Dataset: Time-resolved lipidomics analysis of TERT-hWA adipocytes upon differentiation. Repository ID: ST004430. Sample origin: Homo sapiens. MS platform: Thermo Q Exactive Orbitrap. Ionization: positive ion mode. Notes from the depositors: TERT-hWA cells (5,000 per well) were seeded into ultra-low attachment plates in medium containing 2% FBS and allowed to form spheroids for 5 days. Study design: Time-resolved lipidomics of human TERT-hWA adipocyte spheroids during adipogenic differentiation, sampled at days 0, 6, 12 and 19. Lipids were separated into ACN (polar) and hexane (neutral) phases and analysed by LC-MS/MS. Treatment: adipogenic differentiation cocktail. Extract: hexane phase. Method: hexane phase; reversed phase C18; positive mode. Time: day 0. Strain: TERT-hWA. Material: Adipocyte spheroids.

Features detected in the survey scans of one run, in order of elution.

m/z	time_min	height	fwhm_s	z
297.1686	13.77	3.7e4	13	-
406.3296	13.77	3.4e4	24	-
318.2279	13.82	5.2e4	118	-
427.2463	13.82	3.9e4	37	-
273.1391	13.82	3.9e4	32	-
326.2542	13.82	3.9e4	40	-
299.2585	13.82	3.7e4	27	-
726.2873	13.86	1.8e5	13	-
727.2881	13.86	1.4e5	13	-
728.2865	13.86	1.0e5	13	-
334.3319	13.86	7.9e4	588	-
283.1156	13.86	4.7e4	48	-
286.2016	13.86	4.3e4	51	-
628.1939	13.86	3.4e4	35	-
575.3170	13.90	5.9e4	11	-
455.3142	13.90	4.7e4	64	-
384.3477	13.90	3.6e4	32	-
381.3412	13.90	3.6e4	45	-
316.1755	13.95	4.2e4	37	-
383.1689	13.95	3.9e4	40	-
488.9560	13.95	3.7e4	35	-
300.2171	13.99	6.0e4	409	-
276.1195	13.99	3.9e4	21	-
338.2691	13.99	3.5e4	21	-
300.2538	13.99	3.2e4	19	-
489.8770	14.04	3.3e4	13	-
792.6722	14.08	1.1e5	19	1
297.1314	14.08	4.6e4	61	-
281.1364	14.08	4.2e4	51	-
283.1903	14.08	4.0e4	43	-
283.1756	14.08	3.7e4	13	-
284.1861	14.08	3.6e4	45	-
797.6279	14.13	1.5e5	21	1
539.3865	14.13	1.3e5	13	-
804.5936	14.13	1.1e5	13	1
776.5623	14.13	6.7e4	11	-
781.5178	14.13	5.9e4	11	-
277.1422	14.13	4.4e4	43	-
271.2272	14.13	3.9e4	27	-
305.2452	14.13	3.9e4	19	-
